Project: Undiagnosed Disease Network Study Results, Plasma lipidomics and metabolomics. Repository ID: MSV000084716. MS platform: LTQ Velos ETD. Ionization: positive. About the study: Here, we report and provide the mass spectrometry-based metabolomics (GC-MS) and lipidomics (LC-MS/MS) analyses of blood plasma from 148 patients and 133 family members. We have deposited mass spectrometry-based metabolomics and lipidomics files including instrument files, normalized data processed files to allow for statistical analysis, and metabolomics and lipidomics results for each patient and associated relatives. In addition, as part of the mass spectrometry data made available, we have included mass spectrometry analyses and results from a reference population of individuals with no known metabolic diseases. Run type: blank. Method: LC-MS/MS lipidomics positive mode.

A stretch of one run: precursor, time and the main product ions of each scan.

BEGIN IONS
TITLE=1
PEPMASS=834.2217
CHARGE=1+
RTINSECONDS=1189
149.046 7
207.033 5
223.064 34
225.043 17
266.999 16
281.052 50
285.010 35
297.083 4
299.062 37
341.018 21
355.071 100
359.029 15
371.101 5
429.089 6
END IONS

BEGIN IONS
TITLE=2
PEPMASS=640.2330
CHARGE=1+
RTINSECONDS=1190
237.080 100
283.264 9
311.099 5
END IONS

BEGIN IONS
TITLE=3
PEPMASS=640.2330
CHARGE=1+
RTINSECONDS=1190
237.064 100
283.245 11
311.105 17
355.066 4
371.072 18
385.137 6
459.142 4
519.098 3
END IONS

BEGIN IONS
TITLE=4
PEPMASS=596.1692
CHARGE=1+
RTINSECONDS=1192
147.066 4
149.045 14
221.085 30
239.095 10
267.000 11
281.052 20
285.010 23
299.062 13
344.977 3
355.071 100
400.985 14
415.037 11
418.996 5
END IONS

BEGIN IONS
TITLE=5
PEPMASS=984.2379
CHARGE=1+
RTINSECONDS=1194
371.184 23
489.122 25
503.341 17
653.163 19
707.643 16
711.324 29
727.086 40
809.651 15
821.977 19
852.731 16
895.255 18
896.115 100
899.646 20
923.965 20
924.887 22
926.621 25
940.402 22
948.630 59
949.481 30
966.043 26
966.839 38
968.031 16
END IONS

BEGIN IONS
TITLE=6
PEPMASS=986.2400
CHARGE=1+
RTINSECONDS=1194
489.202 27
655.292 25
681.821 34
685.478 38
696.187 27
713.020 36
715.878 29
720.317 26
753.317 25
798.540 24
898.621 39
901.294 29
912.634 34
925.934 99
926.944 26
942.619 34
950.026 76
951.314 52
955.512 34
967.959 100
968.879 63
969.791 96
END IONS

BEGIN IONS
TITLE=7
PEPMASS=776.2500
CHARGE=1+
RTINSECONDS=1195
149.045 11
223.064 18
225.044 12
266.999 10
268.002 6
281.051 30
282.051 9
283.049 14
285.010 31
286.012 11
287.007 15
299.062 23
301.061 13
341.019 30
342.019 14
343.016 22
355.071 100
356.072 52
357.069 75
359.028 23
360.030 10
361.026 14
END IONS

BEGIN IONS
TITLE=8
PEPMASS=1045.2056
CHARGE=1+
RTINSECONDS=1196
344.366 19
392.356 22
617.630 23
729.678 27
763.732 21
772.878 32
783.702 21
829.338 17
875.828 21
907.393 17
913.097 24
916.655 25
939.216 44
985.868 38
986.805 38
1002.339 74
1010.645 52
1011.318 100
1027.936 59
1029.002 40
1032.405 18
1037.631 18
END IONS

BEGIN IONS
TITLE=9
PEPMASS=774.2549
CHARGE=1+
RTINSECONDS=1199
149.045 10
221.084 4
223.064 14
225.044 8
267.000 13
281.052 27
285.010 27
299.062 19
341.019 34
355.071 100
359.029 26
371.101 5
429.090 10
END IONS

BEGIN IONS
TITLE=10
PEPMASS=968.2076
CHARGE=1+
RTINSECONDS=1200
845.122 20
861.109 100
861.935 4
949.660 5
950.637 6
951.318 10
END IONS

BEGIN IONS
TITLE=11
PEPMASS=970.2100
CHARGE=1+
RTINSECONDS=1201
475.974 22
596.589 15
647.456 30
698.471 22
731.830 16
766.041 17
768.549 21
797.795 15
826.727 23
838.664 19
862.574 17
863.326 100
881.891 30
885.597 25
896.248 22
909.910 30
925.485 24
935.517 19
938.824 25
951.653 53
952.791 82
953.396 37
END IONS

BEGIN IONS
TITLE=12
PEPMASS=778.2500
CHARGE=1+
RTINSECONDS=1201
283.101 21
297.102 15
299.131 22
355.127 16
356.086 25
357.105 44
358.143 22
371.140 36
372.132 48
373.137 100
374.137 36
375.152 32
431.105 29
432.145 16
445.196 21
446.167 33
447.205 81
448.194 51
449.143 62
521.219 24
523.236 22
729.216 35
END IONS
